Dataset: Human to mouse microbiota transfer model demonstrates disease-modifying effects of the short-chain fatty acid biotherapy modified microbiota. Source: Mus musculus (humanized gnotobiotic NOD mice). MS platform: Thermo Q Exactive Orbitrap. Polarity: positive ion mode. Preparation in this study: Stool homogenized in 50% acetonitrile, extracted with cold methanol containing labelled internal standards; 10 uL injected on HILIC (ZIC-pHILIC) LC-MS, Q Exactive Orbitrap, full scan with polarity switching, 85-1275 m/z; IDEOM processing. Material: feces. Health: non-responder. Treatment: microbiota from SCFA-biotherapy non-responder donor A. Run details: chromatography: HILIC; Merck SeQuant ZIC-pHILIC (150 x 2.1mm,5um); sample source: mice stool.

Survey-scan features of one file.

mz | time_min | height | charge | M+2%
218.0822 | 7.65 | 1.3e6 | - | -
268.1545 | 7.65 | 1.3e6 | - | -
251.1394 | 7.65 | 1.3e6 | - | -
329.1711 | 7.65 | 1.2e6 | - | -
232.0975 | 7.65 | 1.2e6 | - | -
319.2023 | 7.65 | 1.2e6 | - | -
406.1499 | 7.65 | 1.2e6 | - | -
507.2007 | 7.65 | 1.2e6 | - | -
343.1301 | 7.65 | 1.2e6 | - | -
298.1649 | 7.65 | 1.2e6 | - | -
374.1809 | 7.65 | 1.1e6 | - | -
254.1390 | 7.66 | 4.5e6 | - | -
199.1084 | 7.66 | 4.3e6 | - | -
300.1436 | 7.66 | 4.3e6 | - | -
460.2921 | 7.66 | 4.2e6 | - | -
239.1395 | 7.66 | 3.8e6 | - | -
325.1763 | 7.66 | 3.7e6 | - | -
224.1287 | 7.66 | 3.3e6 | - | -
184.1088 | 7.66 | 3.1e6 | - | -
341.1700 | 7.66 | 3.1e6 | - | -
396.1655 | 7.66 | 3.0e6 | - | -
200.1400 | 7.66 | 3.0e6 | - | -
358.1489 | 7.66 | 3.0e6 | - | -
263.1397 | 7.66 | 3.0e6 | - | -
237.1239 | 7.66 | 2.9e6 | - | -
208.1340 | 7.66 | 2.7e6 | - | -
466.2914 | 7.66 | 2.7e6 | - | -
334.2381 | 7.66 | 2.7e6 | - | -
372.1651 | 7.66 | 2.7e6 | - | -
321.2173 | 7.66 | 2.6e6 | - | -
330.1540 | 7.66 | 2.6e6 | - | -
276.1232 | 7.66 | 2.6e6 | - | -
127.0505 | 7.66 | 2.5e6 | - | -
332.1979 | 7.66 | 2.3e6 | - | -
307.1288 | 7.66 | 2.3e6 | - | -
246.1130 | 7.66 | 2.3e6 | - | -
250.1442 | 7.66 | 2.3e6 | - | -
434.2583 | 7.66 | 2.2e6 | - | -
262.1078 | 7.66 | 2.2e6 | - | -
425.1938 | 7.66 | 2.2e6 | - | -
366.1310 | 7.66 | 2.2e6 | - | -
309.1812 | 7.66 | 2.1e6 | - | -
329.1141 | 7.66 | 2.1e6 | - | -
639.3242 | 7.66 | 2.1e6 | - | -
479.2124 | 7.66 | 1.9e6 | - | -
350.2084 | 7.66 | 1.8e6 | - | -
545.2899 | 7.66 | 1.8e6 | - | -
432.2431 | 7.66 | 1.8e6 | - | -
351.1919 | 7.66 | 1.6e6 | - | -
484.3030 | 7.66 | 1.6e6 | - | -
299.1601 | 7.66 | 1.6e6 | - | -
389.1709 | 7.66 | 1.6e6 | - | -
308.2589 | 7.66 | 1.5e6 | - | -
180.1024 | 7.66 | 1.4e6 | - | -
362.1436 | 7.66 | 1.4e6 | - | -
513.3012 | 7.66 | 1.3e6 | - | -
511.2861 | 7.66 | 1.3e6 | - | -
301.1036 | 7.66 | 1.2e6 | - | -
243.0980 | 7.66 | 1.1e6 | - | -
253.1549 | 7.66 | 1.1e6 | - | -
295.1654 | 7.68 | 5.0e6 | - | -
210.1132 | 7.68 | 4.2e6 | - | -
186.1132 | 7.68 | 3.8e6 | - | -
118.0865 | 7.68 | 3.6e6 | - | -
339.1545 | 7.68 | 3.6e6 | - | -
556.2994 | 7.68 | 3.5e6 | 1 | -
220.0976 | 7.68 | 3.2e6 | - | -
332.1699 | 7.68 | 3.1e6 | - | -
360.2748 | 7.68 | 2.8e6 | - | -
335.1614 | 7.68 | 2.8e6 | - | -
353.1711 | 7.68 | 2.7e6 | - | -
279.1344 | 7.68 | 2.7e6 | - | -
317.1136 | 7.68 | 2.5e6 | - | -
333.1444 | 7.68 | 2.2e6 | - | -
423.1787 | 7.68 | 2.0e6 | - | -
242.1392 | 7.68 | 1.9e6 | - | -
238.1556 | 7.68 | 1.9e6 | - | -
391.2082 | 7.68 | 1.6e6 | - | -
182.1182 | 7.68 | 1.6e6 | - | -
350.1734 | 7.68 | 1.5e6 | - | -
283.2022 | 7.68 | 1.4e6 | - | -
318.3010 | 7.68 | 1.4e6 | - | -
392.1343 | 7.68 | 1.2e6 | - | -
246.1706 | 7.69 | 4.4e6 | - | -
235.1698 | 7.69 | 4.2e6 | - | -
327.1550 | 7.69 | 4.0e6 | - | -
174.1131 | 7.69 | 4.0e6 | - | -
549.2933 | 7.69 | 3.6e6 | 1 | -
248.1037 | 7.69 | 3.3e6 | - | -
276.1082 | 7.69 | 2.7e6 | - | -
235.1081 | 7.69 | 2.6e6 | - | -
364.2238 | 7.69 | 1.8e6 | - | -
442.3173 | 7.69 | 1.7e6 | - | -
643.3711 | 7.69 | 1.2e6 | - | -
271.1910 | 7.71 | 2.5e6 | - | -
223.1698 | 7.71 | 2.4e6 | - | -
395.0977 | 7.71 | 2.3e6 | - | -
200.1290 | 7.71 | 1.6e6 | - | -
271.1064 | 7.71 | 1.5e6 | - | -
220.1086 | 7.71 | 1.3e6 | - | -
1107.5561 | 7.71 | 1.1e6 | - | -
137.0601 | 7.71 | 1.1e6 | - | -
325.0919 | 7.71 | 1.0e6 | - | -
233.1501 | 7.72 | 4.7e6 | - | -
193.1230 | 7.72 | 3.8e6 | - | -
658.1983 | 7.72 | 3.5e6 | 1 | -
263.1034 | 7.72 | 3.0e6 | - | -
283.1083 | 7.72 | 2.9e6 | - | -
385.1603 | 7.72 | 1.7e6 | - | -
331.1507 | 7.72 | 1.5e6 | - | -
441.1888 | 7.72 | 1.4e6 | - | -
259.0818 | 7.72 | 1.4e6 | - | -
214.0911 | 7.72 | 1.0e6 | - | -
408.3115 | 7.74 | 3.6e6 | - | -
308.1727 | 7.74 | 3.5e6 | - | -
284.1265 | 7.74 | 3.3e6 | - | -
338.1223 | 7.74 | 3.2e6 | - | -
226.1192 | 7.74 | 3.0e6 | - | -
278.1016 | 7.74 | 2.7e6 | - | -
156.0660 | 7.74 | 2.7e6 | - | -
385.2130 | 7.74 | 2.3e6 | - | -
142.0978 | 7.74 | 1.9e6 | - | -
642.8695 | 7.74 | 1.6e6 | - | -
195.0658 | 7.74 | 1.3e6 | - | -
201.0765 | 7.74 | 1.3e6 | - | -
240.0984 | 7.74 | 1.2e6 | - | -
250.0715 | 7.74 | 1.1e6 | - | -
375.1550 | 7.74 | 1.1e6 | - | -
197.0816 | 7.74 | 1.1e6 | - | -
447.1768 | 7.74 | 1.0e6 | - | -
298.1275 | 7.75 | 4.0e6 | - | -
255.1342 | 7.75 | 4.0e6 | - | -
216.1237 | 7.75 | 3.4e6 | - | -
255.1458 | 7.75 | 3.1e6 | - | -
269.1284 | 7.75 | 2.6e6 | - | -
295.0797 | 7.75 | 2.4e6 | - | -
162.0765 | 7.75 | 2.2e6 | - | -
339.1070 | 7.75 | 1.9e6 | - | -
238.1191 | 7.75 | 1.8e6 | - | -
421.2077 | 7.75 | 1.8e6 | - | -
191.1114 | 7.75 | 1.2e6 | - | -
264.1087 | 7.75 | 1.1e6 | - | -
438.1760 | 7.75 | 1.1e6 | - | -
301.1399 | 7.75 | 1.1e6 | - | -
442.1702 | 7.75 | 1.0e6 | - | -
152.0710 | 7.77 | 4.8e6 | - | -
262.0940 | 7.77 | 2.2e6 | - | -
174.1494 | 7.77 | 1.9e6 | - | -
373.2744 | 7.77 | 1.5e6 | - | -
179.0709 | 7.77 | 1.4e6 | - | -
282.1190 | 7.77 | 1.2e6 | - | -
149.0714 | 7.77 | 1.2e6 | - | -
285.1440 | 7.78 | 5.1e6 | - | -
98.0602 | 7.78 | 4.6e6 | - | -
266.1025 | 7.78 | 4.3e6 | - | -
224.1132 | 7.78 | 2.1e6 | - | -
415.1272 | 7.78 | 1.9e6 | - | -
227.1280 | 7.78 | 1.4e6 | - | -
99.0443 | 7.78 | 1.3e6 | - | -
108.0446 | 7.78 | 1.3e6 | - | -
376.1586 | 7.78 | 1.2e6 | - | -
178.0867 | 7.80 | 3.2e6 | - | -
255.0869 | 7.80 | 2.8e6 | - | -
251.1029 | 7.80 | 2.8e6 | - | -
628.1872 | 7.80 | 2.6e6 | - | -
278.1128 | 7.80 | 2.5e6 | - | -
290.1027 | 7.80 | 2.4e6 | - | -
248.1498 | 7.80 | 2.2e6 | - | -
344.1328 | 7.80 | 2.0e6 | - | -
235.1193 | 7.80 | 2.0e6 | - | -
220.0593 | 7.80 | 1.1e6 | - | -
307.1654 | 7.80 | 1.1e6 | - | -
454.1716 | 7.80 | 1.1e6 | - | -
311.1606 | 7.81 | 4.5e6 | - | -
166.0867 | 7.81 | 4.2e6 | - | -
230.1393 | 7.81 | 2.4e6 | - | -
214.1192 | 7.81 | 2.0e6 | - | -
226.1300 | 7.81 | 1.4e6 | - | -
466.1734 | 7.81 | 1.3e6 | - | -
598.1772 | 7.81 | 1.0e6 | - | -
112.0759 | 7.81 | 1.0e6 | - | -
140.0823 | 7.83 | 3.5e6 | - | -
239.1026 | 7.83 | 3.2e6 | - | -
412.1604 | 7.83 | 2.3e6 | - | -
345.1129 | 7.83 | 1.9e6 | - | -
207.0659 | 7.83 | 1.1e6 | - | -
314.1410 | 7.83 | 1.0e6 | - | -
234.0878 | 7.84 | 4.9e6 | - | -
302.1234 | 7.84 | 3.0e6 | - | -
324.1076 | 7.84 | 1.9e6 | - | -
241.1277 | 7.84 | 1.6e6 | - | -
404.1551 | 7.84 | 1.1e6 | - | -
406.1716 | 7.86 | 2.0e6 | - | -
267.0977 | 7.86 | 1.5e6 | - | -
346.1497 | 7.87 | 2.6e6 | - | -
198.0878 | 7.89 | 3.0e6 | - | -
287.0557 | 7.89 | 2.3e6 | - | -
210.0876 | 7.89 | 1.4e6 | - | -
223.0606 | 7.89 | 1.3e6 | - | -
125.0429 | 7.89 | 1.2e6 | - | -
411.1790 | 7.89 | 1.1e6 | - | -
424.1617 | 7.89 | 1.1e6 | - | -
316.1903 | 7.90 | 1.6e6 | - | -
467.2043 | 7.90 | 1.2e6 | - | -
294.0668 | 7.90 | 1.0e6 | - | -
374.1440 | 7.92 | 1.8e6 | - | -
190.0869 | 7.93 | 2.3e6 | - | -
269.1622 | 7.93 | 1.9e6 | - | -
398.1181 | 7.93 | 1.1e6 | - | -
373.1741 | 7.93 | 1.0e6 | - | -
238.1442 | 7.95 | 5.2e6 | - | -
260.0922 | 7.95 | 3.5e6 | - | -
414.1394 | 7.95 | 3.0e6 | - | -
333.1574 | 7.95 | 1.8e6 | - | -
173.0926 | 7.95 | 1.5e6 | - | -
235.0605 | 7.96 | 2.7e6 | - | -
227.0925 | 7.96 | 2.1e6 | - | -
463.1239 | 7.96 | 2.0e6 | - | -
180.0885 | 7.96 | 1.9e6 | - | -
324.1592 | 7.96 | 1.7e6 | - | -
373.2335 | 7.96 | 1.5e6 | - | -
311.0743 | 7.96 | 1.4e6 | - | -
134.0814 | 7.96 | 1.2e6 | - | -
167.0344 | 7.96 | 1.2e6 | - | -
153.0550 | 7.96 | 1.1e6 | - | -
289.0925 | 7.98 | 4.9e6 | - | -
194.1182 | 7.98 | 2.9e6 | - | -
228.1075 | 7.98 | 2.7e6 | - | -
254.1237 | 7.98 | 1.9e6 | - | -
130.0866 | 7.98 | 1.8e6 | - | -
301.0881 | 7.98 | 1.1e6 | - | -
497.1792 | 7.98 | 1.1e6 | - | -
471.0908 | 7.98 | 9.9e5 | - | -
128.0709 | 7.99 | 3.1e6 | - | -
335.1358 | 7.99 | 2.4e6 | - | -
432.1503 | 7.99 | 1.8e6 | - | -
383.1475 | 7.99 | 1.1e6 | - | -
192.0950 | 7.99 | 1.0e6 | - | -
237.0871 | 8.01 | 3.7e6 | - | -
245.1025 | 8.01 | 2.7e6 | - | -
233.1025 | 8.01 | 2.6e6 | - | -
701.4936 | 8.01 | 1.2e6 | - | -
159.0770 | 8.01 | 1.1e6 | - | -
696.5385 | 8.01 | 9.9e5 | - | -
210.0767 | 8.03 | 4.1e6 | - | -
214.0713 | 8.03 | 2.3e6 | - | -
283.0795 | 8.03 | 2.1e6 | - | -
484.1222 | 8.03 | 1.3e6 | - | -
440.1460 | 8.03 | 1.1e6 | - | -
324.1272 | 8.03 | 1.0e6 | - | -
268.1043 | 8.04 | 2.8e6 | - | -
435.1771 | 8.04 | 2.1e6 | - | -
349.1599 | 8.04 | 1.5e6 | - | -
347.1241 | 8.04 | 1.3e6 | - | -
366.1552 | 8.04 | 1.2e6 | - | -
183.0771 | 8.04 | 1.1e6 | - | -
350.1614 | 8.04 | 1.1e6 | - | -
111.0441 | 8.06 | 4.6e6 | - | -
318.0975 | 8.06 | 3.4e6 | - | -
265.1182 | 8.06 | 3.1e6 | - | -
171.0849 | 8.06 | 1.8e6 | - | -
140.0709 | 8.06 | 1.8e6 | - | -
246.0872 | 8.06 | 1.5e6 | - | -
291.1345 | 8.07 | 3.7e6 | - | -
189.0876 | 8.07 | 1.9e6 | - | -
405.1065 | 8.07 | 1.5e6 | - | -
441.1886 | 8.07 | 1.4e6 | - | -
290.1722 | 8.07 | 1.2e6 | - | -
169.0765 | 8.07 | 1.2e6 | - | -
365.1356 | 8.07 | 1.2e6 | - | -
332.1140 | 8.07 | 1.0e6 | - | -
198.1132 | 8.07 | 1.0e6 | - | -
307.2021 | 8.07 | 9.9e5 | - | -
132.0445 | 8.07 | 9.8e5 | - | -
377.1711 | 8.09 | 3.5e6 | - | -
318.1552 | 8.09 | 3.0e6 | - | -
223.1083 | 8.10 | 4.7e6 | - | -
418.1620 | 8.10 | 4.2e6 | - | -
128.0495 | 8.10 | 3.1e6 | - | -
164.1074 | 8.10 | 2.7e6 | - | -
315.1551 | 8.10 | 2.3e6 | - | -
118.0653 | 8.10 | 1.3e6 | - | -
286.1076 | 8.10 | 1.2e6 | - | -
316.1536 | 8.10 | 1.2e6 | - | -
342.1190 | 8.12 | 2.4e6 | - | -
209.0926 | 8.12 | 1.4e6 | - | -
245.1501 | 8.12 | 1.2e6 | - | -
304.1652 | 8.12 | 1.0e6 | - | -
252.1443 | 8.12 | 9.9e5 | - | -
247.1290 | 8.12 | 9.9e5 | - | -
259.1657 | 8.13 | 1.6e6 | - | -
399.1775 | 8.13 | 1.3e6 | - | -
364.1596 | 8.13 | 1.2e6 | - | -
303.2283 | 8.13 | 1.2e6 | - | -
228.1346 | 8.15 | 3.2e6 | - | -
269.1490 | 8.15 | 2.6e6 | - | -
221.0942 | 8.15 | 1.4e6 | - | -
340.1584 | 8.15 | 1.2e6 | - | -
369.1412 | 8.15 | 1.0e6 | - | -
236.1284 | 8.16 | 2.5e6 | - | -
357.1660 | 8.16 | 1.6e6 | - | -
313.1767 | 8.16 | 1.0e6 | - | -
176.0711 | 8.16 | 1.0e6 | - | -
260.1611 | 8.18 | 3.5e6 | - | -
187.0719 | 8.18 | 1.5e6 | - | -
201.0875 | 8.18 | 1.3e6 | - | -
185.0927 | 8.19 | 5.3e6 | - | -
168.0660 | 8.19 | 2.8e6 | - | -
356.1330 | 8.19 | 2.5e6 | - | -
259.0756 | 8.19 | 2.2e6 | - | -
396.2247 | 8.19 | 1.8e6 | - | -
202.0869 | 8.19 | 1.6e6 | - | -
260.0782 | 8.19 | 1.2e6 | - | -
287.0712 | 8.19 | 1.1e6 | - | -
309.0970 | 8.19 | 1.0e6 | - | -
305.1495 | 8.19 | 1.0e6 | - | -
274.0923 | 8.21 | 1.1e6 | - | -
306.1560 | 8.22 | 2.7e6 | - | -
322.2130 | 8.22 | 1.4e6 | - | -
407.2657 | 8.22 | 1.3e6 | - | -
168.1023 | 8.22 | 1.2e6 | - | -
243.1067 | 8.22 | 1.1e6 | - | -
313.1188 | 8.24 | 4.9e6 | - | -
224.1399 | 8.24 | 4.4e6 | - | -
377.1453 | 8.24 | 1.7e6 | - | -
257.1015 | 8.24 | 1.6e6 | - | -
301.1764 | 8.24 | 1.2e6 | - | -
204.0665 | 8.24 | 1.1e6 | - | -
377.1925 | 8.25 | 1.6e6 | - | -
131.0706 | 8.25 | 1.2e6 | - | -
381.1376 | 8.25 | 1.2e6 | - | -
273.1095 | 8.25 | 1.1e6 | - | -
222.0985 | 8.27 | 2.1e6 | - | -
330.1682 | 8.27 | 1.4e6 | - | -
335.1728 | 8.27 | 1.4e6 | - | -
263.1394 | 8.27 | 1.1e6 | - | -
217.1187 | 8.27 | 1.1e6 | - | -
244.0818 | 8.27 | 1.0e6 | - | -
322.1769 | 8.28 | 5.0e6 | - | -
254.1139 | 8.28 | 1.2e6 | - | -
295.1509 | 8.28 | 1.1e6 | - | -
200.1035 | 8.30 | 2.2e6 | - | -
133.0975 | 8.30 | 2.0e6 | - | -
176.0558 | 8.30 | 1.2e6 | - | -
225.0873 | 8.31 | 1.6e6 | - | -
159.0657 | 8.31 | 1.2e6 | - | -
154.0503 | 8.31 | 1.1e6 | - | -
284.1120 | 8.34 | 5.0e6 | - | -
282.1334 | 8.34 | 4.6e6 | - | -
276.1447 | 8.34 | 4.4e6 | - | -
352.1991 | 8.34 | 2.5e6 | - | -
506.3042 | 8.34 | 1.5e6 | - | -
264.1454 | 8.34 | 1.4e6 | - | -
291.1076 | 8.34 | 1.3e6 | - | -
189.0957 | 8.34 | 1.1e6 | - | -
216.1067 | 8.34 | 1.1e6 | - | -
617.1910 | 8.34 | 1.1e6 | - | -
300.1061 | 8.36 | 3.6e6 | - | -
280.1405 | 8.36 | 2.7e6 | - | -
182.1181 | 8.36 | 1.8e6 | - | -
151.0394 | 8.36 | 1.3e6 | - | -
449.1928 | 8.36 | 1.2e6 | - | -
317.1367 | 8.36 | 1.1e6 | - | -
380.1930 | 8.37 | 1.3e6 | - | -
319.2024 | 8.37 | 1.1e6 | - | -
349.1597 | 8.37 | 1.1e6 | - | -
311.1031 | 8.39 | 4.7e6 | - | -
246.1339 | 8.39 | 4.1e6 | - | -
308.1354 | 8.39 | 3.0e6 | - | -
285.0954 | 8.39 | 1.3e6 | - | -
402.1758 | 8.39 | 1.2e6 | - | -
240.1346 | 8.40 | 1.1e6 | - | -
268.1539 | 8.42 | 3.2e6 | - | -
289.1395 | 8.42 | 2.0e6 | - | -
238.0825 | 8.42 | 1.6e6 | - | -
226.0828 | 8.43 | 3.9e6 | - | -
370.1491 | 8.43 | 3.9e6 | - | -
262.0937 | 8.43 | 1.0e6 | - | -
218.0928 | 8.45 | 2.6e6 | - | -
274.1407 | 8.45 | 2.1e6 | - | -
217.0709 | 8.45 | 2.0e6 | - | -
298.1414 | 8.45 | 1.9e6 | - | -
187.0607 | 8.45 | 1.5e6 | - | -
220.0897 | 8.45 | 1.2e6 | - | -
253.0907 | 8.45 | 1.2e6 | - | -
245.1132 | 8.45 | 1.0e6 | - | -
278.1605 | 8.46 | 3.3e6 | - | -
433.1343 | 8.46 | 2.7e6 | - | -
282.1196 | 8.46 | 2.4e6 | - | -
401.1155 | 8.46 | 2.1e6 | - | -
598.1768 | 8.46 | 1.5e6 | - | -
177.0762 | 8.46 | 1.4e6 | - | -
331.1296 | 8.48 | 2.1e6 | - | -
345.1661 | 8.48 | 1.0e6 | - | -
152.0709 | 8.49 | 3.9e6 | - | -
505.2954 | 8.49 | 3.8e6 | - | -
241.1179 | 8.49 | 3.4e6 | - | -
166.0503 | 8.49 | 2.8e6 | - | -
256.0649 | 8.49 | 2.6e6 | - | -
341.2631 | 8.49 | 1.0e6 | - | -
